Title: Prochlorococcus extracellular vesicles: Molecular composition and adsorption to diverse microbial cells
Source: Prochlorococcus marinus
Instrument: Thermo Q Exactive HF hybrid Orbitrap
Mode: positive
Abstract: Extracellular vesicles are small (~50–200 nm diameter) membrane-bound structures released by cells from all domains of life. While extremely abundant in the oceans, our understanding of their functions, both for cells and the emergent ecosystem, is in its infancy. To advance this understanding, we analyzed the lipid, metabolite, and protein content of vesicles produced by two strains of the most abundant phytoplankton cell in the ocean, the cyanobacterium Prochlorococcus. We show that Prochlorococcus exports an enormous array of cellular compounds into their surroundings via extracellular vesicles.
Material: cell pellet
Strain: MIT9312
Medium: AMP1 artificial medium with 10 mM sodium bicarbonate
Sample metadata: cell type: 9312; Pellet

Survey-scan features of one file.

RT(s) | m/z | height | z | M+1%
154 | 312.041 | 7.1e5 | - | -
154 | 181.170 | 4.8e5 | - | -
154 | 272.295 | 2.8e5 | - | -
154 | 186.149 | 2.8e5 | - | -
154 | 323.170 | 2.8e5 | - | -
154 | 107.967 | 2.0e5 | - | -
154 | 381.110 | 1.8e5 | - | -
154 | 259.115 | 1.7e5 | - | -
154 | 148.993 | 1.5e5 | - | -
154 | 191.093 | 1.4e5 | - | -
154 | 395.125 | 1.0e5 | - | -
154 | 206.104 | 9.7e4 | - | -
154 | 354.051 | 8.6e4 | - | -
154 | 444.270 | 7.7e4 | - | -
154 | 216.124 | 7.6e4 | - | -
154 | 159.113 | 6.1e4 | - | -
155 | 346.222 | 2.2e5 | - | -
155 | 306.127 | 1.7e5 | - | -
155 | 345.152 | 1.5e5 | - | -
155 | 162.103 | 1.2e5 | - | -
155 | 140.107 | 1.1e5 | - | -
155 | 300.182 | 1.1e5 | - | -
155 | 254.160 | 7.4e4 | - | -
155 | 95.044 | 5.8e4 | - | -
155 | 216.159 | 5.5e5 | - | -
155 | 360.202 | 4.6e5 | - | -
155 | 187.094 | 4.4e5 | - | -
155 | 165.113 | 4.0e5 | - | -
155 | 234.918 | 3.7e5 | - | -
155 | 230.059 | 2.8e5 | - | -
155 | 337.105 | 2.8e5 | - | -
155 | 299.149 | 2.0e5 | - | -
155 | 235.015 | 1.6e5 | - | -
155 | 240.171 | 9.7e4 | - | -
155 | 406.343 | 8.2e4 | - | -
157 | 201.160 | 6.8e5 | - | -
157 | 223.053 | 6.4e5 | - | -
157 | 132.681 | 5.6e5 | - | -
157 | 133.473 | 5.5e5 | - | -
157 | 146.117 | 5.3e5 | - | -
157 | 141.066 | 4.8e5 | - | -
157 | 174.113 | 4.7e5 | - | -
157 | 176.128 | 4.7e5 | - | -
157 | 446.071 | 3.5e5 | - | -
157 | 366.176 | 3.4e5 | - | -
157 | 340.196 | 2.9e5 | - | -
157 | 184.133 | 2.9e5 | - | -
157 | 215.089 | 2.6e5 | - | -
157 | 441.110 | 2.4e5 | - | -
157 | 140.068 | 2.3e5 | - | -
157 | 123.092 | 1.9e5 | - | -
157 | 152.071 | 1.1e5 | - | -
157 | 106.066 | 6.8e5 | - | -
157 | 183.113 | 6.6e5 | - | -
157 | 520.087 | 6.5e5 | - | -
157 | 446.260 | 6.1e5 | - | -
157 | 123.117 | 6.1e5 | - | -
157 | 239.139 | 5.8e5 | - | -
157 | 269.995 | 5.7e5 | - | -
157 | 383.056 | 5.5e5 | - | -
157 | 174.103 | 5.5e5 | 1 | 17
157 | 584.229 | 5.3e5 | - | -
157 | 105.043 | 5.2e5 | - | -
157 | 124.076 | 5.1e5 | - | -
157 | 579.415 | 5.1e5 | 1 | 23
157 | 261.121 | 4.7e5 | - | -
157 | 460.276 | 4.6e5 | - | -
157 | 85.065 | 4.2e5 | - | -
157 | 182.092 | 3.8e5 | - | -
157 | 313.187 | 3.7e5 | - | -
157 | 371.363 | 3.6e5 | - | -
157 | 227.139 | 3.2e5 | - | -
157 | 301.126 | 3.1e5 | - | -
157 | 210.160 | 3.1e5 | - | -
157 | 402.233 | 3.0e5 | - | -
157 | 166.046 | 2.7e5 | - | -
157 | 211.144 | 2.7e5 | - | -
157 | 300.192 | 2.1e5 | - | -
157 | 375.275 | 9.9e4 | - | -
158 | 190.107 | 6.3e5 | - | -
158 | 203.139 | 5.7e5 | - | -
158 | 358.207 | 4.7e5 | - | -
158 | 229.154 | 4.4e5 | - | -
158 | 86.061 | 3.7e5 | - | -
158 | 653.333 | 2.7e5 | - | -
158 | 142.123 | 2.7e5 | - | -
158 | 187.144 | 2.5e5 | - | -
158 | 233.150 | 2.3e5 | - | -
158 | 242.065 | 2.1e5 | - | -
158 | 206.175 | 2.1e5 | - | -
158 | 504.267 | 1.0e5 | - | -
158 | 166.086 | 8.5e4 | - | -
158 | 172.097 | 7.8e4 | - | -
159 | 168.113 | 4.4e5 | - | -
159 | 295.101 | 4.0e5 | - | -
159 | 407.374 | 2.0e5 | - | -
159 | 192.062 | 1.8e5 | - | -
159 | 311.096 | 1.7e5 | - | -
159 | 224.078 | 1.5e5 | - | -
159 | 390.348 | 1.4e5 | - | -
159 | 434.986 | 1.2e5 | - | -
159 | 253.191 | 6.0e4 | - | -
160 | 163.033 | 4.8e5 | - | -
160 | 359.045 | 4.7e5 | - | -
160 | 223.082 | 4.4e5 | - | -
160 | 250.051 | 3.9e5 | - | -
160 | 181.097 | 3.6e5 | - | -
160 | 314.181 | 3.0e5 | - | -
160 | 527.043 | 2.8e5 | - | -
160 | 184.170 | 2.4e5 | - | -
160 | 156.042 | 1.9e5 | - | -
160 | 128.107 | 1.8e5 | - | -
160 | 165.071 | 1.7e5 | - | -
160 | 388.995 | 1.7e5 | - | -
160 | 179.027 | 1.5e5 | - | -
160 | 343.068 | 1.4e5 | - | -
160 | 455.125 | 1.4e5 | - | -
160 | 245.065 | 1.3e5 | - | -
160 | 205.188 | 1.3e5 | - | -
160 | 169.097 | 1.2e5 | - | -
160 | 319.136 | 1.1e5 | - | -
160 | 296.135 | 6.8e4 | - | -
161 | 445.165 | 2.1e5 | - | -
161 | 151.035 | 1.9e5 | - | -
161 | 143.120 | 1.5e5 | - | -
162 | 165.067 | 4.5e5 | - | -
162 | 124.041 | 2.1e5 | - | -
162 | 271.104 | 1.3e5 | - | -
162 | 180.035 | 1.1e5 | - | -
162 | 173.129 | 9.3e4 | - | -
162 | 426.980 | 5.9e4 | - | -
163 | 390.003 | 2.2e5 | - | -
163 | 183.144 | 1.5e5 | - | -
163 | 236.073 | 1.4e5 | - | -
163 | 182.078 | 1.2e5 | - | -
163 | 274.057 | 1.2e5 | - | -
163 | 352.201 | 9.5e4 | - | -
163 | 296.045 | 8.2e4 | - | -
164 | 125.082 | 5.2e5 | - | -
164 | 100.076 | 3.8e5 | - | -
164 | 180.045 | 3.2e5 | - | -
164 | 186.222 | 1.5e5 | - | -
164 | 212.033 | 1.1e5 | - | -
164 | 427.977 | 1.1e5 | - | -
164 | 251.223 | 1.0e5 | - | -
164 | 199.119 | 9.6e4 | - | -
164 | 273.148 | 9.4e4 | - | -
164 | 557.049 | 9.1e4 | - | -
165 | 148.087 | 7.0e5 | - | -
165 | 147.055 | 5.6e5 | - | -
165 | 526.051 | 4.3e5 | - | -
165 | 392.014 | 4.3e5 | - | -
165 | 446.071 | 4.0e5 | - | -
165 | 190.098 | 3.9e5 | - | -
165 | 528.124 | 2.9e5 | - | -
165 | 174.082 | 2.6e5 | - | -
165 | 451.026 | 2.3e5 | - | -
165 | 258.170 | 2.3e5 | - | -
165 | 394.012 | 1.9e5 | - | -
165 | 182.190 | 1.7e5 | - | -
165 | 169.109 | 1.5e5 | - | -
165 | 555.051 | 1.5e5 | - | -
165 | 223.192 | 1.2e5 | - | -
165 | 122.007 | 1.1e5 | - | -
165 | 151.087 | 1.1e5 | - | -
165 | 216.124 | 1.1e5 | - | -
165 | 168.047 | 9.7e4 | - | -
165 | 155.129 | 8.8e4 | - | -
165 | 195.088 | 8.6e4 | - | -
165 | 137.107 | 7.9e4 | - | -
165 | 170.117 | 7.8e4 | - | -
165 | 510.214 | 7.5e4 | - | -
165 | 198.124 | 7.2e4 | - | -
166 | 131.118 | 4.2e5 | - | -
166 | 88.051 | 4.1e5 | - | -
166 | 142.119 | 2.3e5 | - | -
166 | 275.091 | 2.2e5 | - | -
166 | 235.081 | 1.9e5 | - | -
166 | 373.093 | 1.5e5 | - | -
166 | 354.051 | 1.5e5 | - | -
166 | 269.000 | 1.1e5 | - | -
166 | 122.097 | 1.1e5 | - | -
166 | 163.123 | 1.1e5 | - | -
166 | 259.255 | 1.0e5 | - | -
166 | 392.001 | 1.0e5 | - | -
166 | 126.078 | 8.6e4 | - | -
166 | 101.035 | 8.5e4 | - | -
167 | 425.979 | 1.5e5 | - | -
167 | 180.113 | 1.2e5 | - | -
167 | 323.057 | 9.9e4 | - | -
167 | 436.986 | 9.2e4 | - | -
167 | 86.080 | 8.3e4 | - | -
167 | 274.112 | 8.1e4 | - | -
167 | 176.071 | 7.5e4 | - | -
167 | 183.124 | 7.1e4 | - | -
168 | 110.060 | 2.0e5 | - | -
168 | 460.087 | 1.9e5 | - | -
168 | 452.147 | 1.6e5 | - | -
168 | 449.071 | 1.1e5 | - | -
168 | 208.181 | 7.9e4 | - | -
168 | 179.054 | 7.8e4 | - | -
168 | 590.020 | 7.4e4 | - | -
168 | 84.064 | 3.7e5 | - | -
168 | 108.081 | 1.3e5 | - | -
168 | 96.064 | 1.0e5 | - | -
168 | 128.071 | 8.3e4 | - | -
169 | 218.175 | 8.4e4 | - | -
169 | 163.087 | 6.5e4 | - | -
169 | 207.186 | 6.1e4 | - | -
169 | 264.091 | 6.0e4 | - | -
170 | 186.944 | 1.3e5 | - | -
170 | 121.076 | 1.1e5 | - | -
170 | 142.086 | 8.3e4 | - | -
170 | 199.181 | 7.4e4 | - | -
170 | 154.086 | 6.2e4 | - | -
171 | 143.154 | 9.0e4 | - | -
171 | 210.197 | 8.6e4 | - | -
171 | 592.018 | 8.3e4 | - | -
172 | 165.062 | 1.6e5 | - | -
172 | 103.132 | 8.7e4 | - | -
172 | 152.093 | 6.6e4 | - | -
172 | 119.061 | 6.3e4 | - | -
173 | 134.074 | 2.4e5 | - | -
173 | 253.128 | 1.4e5 | - | -
173 | 270.155 | 1.2e5 | - | -
173 | 168.138 | 9.9e4 | - | -
174 | 241.155 | 8.6e4 | - | -
174 | 122.547 | 7.9e4 | - | -
174 | 163.050 | 7.7e4 | - | -
174 | 99.069 | 7.1e4 | - | -
174 | 162.066 | 6.5e4 | - | -
174 | 214.109 | 6.4e4 | - | -
174 | 140.057 | 5.8e4 | - | -
176 | 226.211 | 9.5e4 | - | -
177 | 143.114 | 8.0e4 | - | -
177 | 183.088 | 6.6e4 | - | -
178 | 256.059 | 7.9e4 | - | -
179 | 94.546 | 7.6e4 | - | -
179 | 169.072 | 6.7e4 | - | -
180 | 129.139 | 9.5e4 | - | -
180 | 90.056 | 7.1e4 | - | -
180 | 156.113 | 6.9e4 | - | -
180 | 91.030 | 5.8e4 | - | -
181 | 154.072 | 6.3e4 | - | -
181 | 275.103 | 5.7e4 | - | -
182 | 212.033 | 9.1e4 | - | -
182 | 273.167 | 7.8e4 | - | -
183 | 524.230 | 1.4e5 | - | -
183 | 230.175 | 1.3e5 | - | -
183 | 510.214 | 7.6e4 | - | -
183 | 130.065 | 7.2e4 | - | -
183 | 95.044 | 6.4e4 | - | -
183 | 206.025 | 5.8e4 | - | -
184 | 107.967 | 2.0e5 | - | -
184 | 208.154 | 9.0e4 | - | -
184 | 244.191 | 9.0e4 | - | -
184 | 202.330 | 5.9e4 | - | -
185 | 319.055 | 2.0e5 | - | -
185 | 215.175 | 8.3e4 | - | -
185 | 243.135 | 6.4e4 | - | -
185 | 95.086 | 6.7e4 | - | -
185 | 592.266 | 6.2e4 | - | -
187 | 299.101 | 1.9e5 | - | -
187 | 170.154 | 3.7e5 | - | -
187 | 148.993 | 1.7e5 | - | -
187 | 201.168 | 1.0e5 | - | -
188 | 239.175 | 8.5e4 | - | -
188 | 273.147 | 7.2e4 | - | -
188 | 166.087 | 6.0e4 | - | -
189 | 231.116 | 5.8e4 | - | -
190 | 112.062 | 6.9e4 | - | -
191 | 124.112 | 2.6e5 | - | -
191 | 158.096 | 1.1e5 | - | -
191 | 154.123 | 8.3e4 | - | -
191 | 186.149 | 7.0e4 | - | -
191 | 209.201 | 6.4e4 | - | -
191 | 184.133 | 6.4e4 | - | -
191 | 112.095 | 5.9e4 | - | -
192 | 152.107 | 8.4e4 | - | -
192 | 530.143 | 6.5e4 | - | -
193 | 198.185 | 1.0e5 | - | -
193 | 300.093 | 8.7e4 | - | -
193 | 198.149 | 7.3e4 | - | -
193 | 388.254 | 6.8e4 | - | -
194 | 220.170 | 9.3e4 | - | -
194 | 120.066 | 7.6e4 | - | -
194 | 404.032 | 7.2e4 | - | -
195 | 208.170 | 7.0e4 | - | -
196 | 97.040 | 2.1e5 | - | -
196 | 150.128 | 7.5e4 | - | -
198 | 146.060 | 1.2e5 | - | -
198 | 215.125 | 9.5e4 | - | -
198 | 141.085 | 8.5e4 | - | -
200 | 150.091 | 6.6e4 | - | -
202 | 187.144 | 1.0e5 | - | -
203 | 214.108 | 6.2e4 | - | -
204 | 124.042 | 8.0e4 | - | -
205 | 245.201 | 1.7e5 | - | -
207 | 220.083 | 1.0e5 | - | -
208 | 161.092 | 2.3e5 | - | -
208 | 131.060 | 1.0e5 | - | -
208 | 610.184 | 6.3e4 | - | -
209 | 144.066 | 1.6e5 | - | -
210 | 172.087 | 1.4e5 | - | -
212 | 172.153 | 1.8e5 | - | -
213 | 170.092 | 5.1e5 | - | -
213 | 148.097 | 3.3e5 | - | -
214 | 167.093 | 6.7e5 | - | -
214 | 223.083 | 1.6e5 | - | -
218 | 168.096 | 5.8e4 | - | -
218 | 183.143 | 5.7e4 | - | -
222 | 152.071 | 6.6e4 | - | -
223 | 182.190 | 3.0e5 | - | -
223 | 294.155 | 2.0e5 | - | -
223 | 153.063 | 8.7e4 | - | -
223 | 184.920 | 7.2e4 | - | -
223 | 196.108 | 6.3e4 | - | -
226 | 203.139 | 7.5e4 | - | -
227 | 251.173 | 7.2e4 | - | -
235 | 150.113 | 5.1e5 | - | -
236 | 183.143 | 5.8e4 | - | -
237 | 118.062 | 7.6e4 | - | -
238 | 240.171 | 5.9e4 | - | -
239 | 285.030 | 7.0e4 | - | -
240 | 272.111 | 9.2e4 | - | -
240 | 121.040 | 9.1e4 | - | -
241 | 229.155 | 8.2e4 | - | -
244 | 156.042 | 2.4e5 | - | -
244 | 140.068 | 2.3e5 | - | -
244 | 104.107 | 2.0e5 | - | -
244 | 183.088 | 5.9e4 | - | -
245 | 122.547 | 6.0e4 | - | -
246 | 296.045 | 6.7e4 | - | -
247 | 294.952 | 7.0e4 | - | -
249 | 124.039 | 4.7e5 | - | -
249 | 275.110 | 6.2e4 | - | -
251 | 250.129 | 2.4e5 | - | -
252 | 283.151 | 2.1e5 | - | -
252 | 253.128 | 1.4e5 | - | -
252 | 270.155 | 1.3e5 | - | -
252 | 223.977 | 9.2e4 | - | -
253 | 260.054 | 4.5e5 | 1 | 11
253 | 116.071 | 8.1e4 | - | -
253 | 266.063 | 6.5e4 | - | -
253 | 339.345 | 5.8e4 | - | -
254 | 165.065 | 2.0e5 | - | -
255 | 189.123 | 8.9e4 | - | -
255 | 141.547 | 6.1e4 | - | -
256 | 223.096 | 1.3e5 | - | -
256 | 340.882 | 7.0e4 | - | -
256 | 263.125 | 6.4e4 | - | -
258 | 220.083 | 1.2e5 | - | -
259 | 224.059 | 2.3e5 | - | -
259 | 182.048 | 9.2e4 | - | -
260 | 252.109 | 7.2e5 | - | -
260 | 246.041 | 9.8e4 | - | -
260 | 219.134 | 8.1e4 | - | -
262 | 188.165 | 1.3e5 | - | -
262 | 215.139 | 9.9e4 | - | -
262 | 407.375 | 7.0e4 | - | -
263 | 315.301 | 1.1e5 | - | -
264 | 186.222 | 2.0e5 | - | -
264 | 253.112 | 7.0e4 | - | -
264 | 138.092 | 6.3e4 | - | -
265 | 181.127 | 1.3e5 | - | -
265 | 164.101 | 6.3e4 | - | -
268 | 142.119 | 1.6e5 | - | -
268 | 141.547 | 6.1e4 | - | -
268 | 140.681 | 5.9e4 | - | -
269 | 272.970 | 2.2e5 | - | -
269 | 405.200 | 2.1e5 | - | -
269 | 153.055 | 1.2e5 | - | -
269 | 172.072 | 5.9e4 | - | -
269 | 288.944 | 5.7e4 | - | -
270 | 233.142 | 1.9e5 | - | -
270 | 235.138 | 7.8e4 | - | -
270 | 188.038 | 7.8e4 | - | -
271 | 444.271 | 8.1e4 | - | -
273 | 194.067 | 1.4e5 | - | -
273 | 314.108 | 1.1e5 | - | -
275 | 124.041 | 9.2e4 | - | -
276 | 268.139 | 1.5e5 | - | -
276 | 117.103 | 8.2e4 | - | -
277 | 261.121 | 1.6e5 | - | -
277 | 225.197 | 1.3e5 | - | -
277 | 336.326 | 8.3e4 | - | -
278 | 340.882 | 7.4e4 | - | -
280 | 144.138 | 7.1e5 | 1 | 11
280 | 141.055 | 7.4e4 | - | -
281 | 201.160 | 8.0e4 | - | -
284 | 292.108 | 8.5e4 | - | -
284 | 502.193 | 6.9e4 | - | -
286 | 124.041 | 8.9e4 | - | -
287 | 209.102 | 1.2e5 | - | -
287 | 482.405 | 7.0e4 | - | -
288 | 294.155 | 2.9e5 | - | -
289 | 231.084 | 7.9e4 | - | -
289 | 371.193 | 6.9e4 | - | -
289 | 282.030 | 6.1e4 | - | -
289 | 411.989 | 5.8e4 | - | -
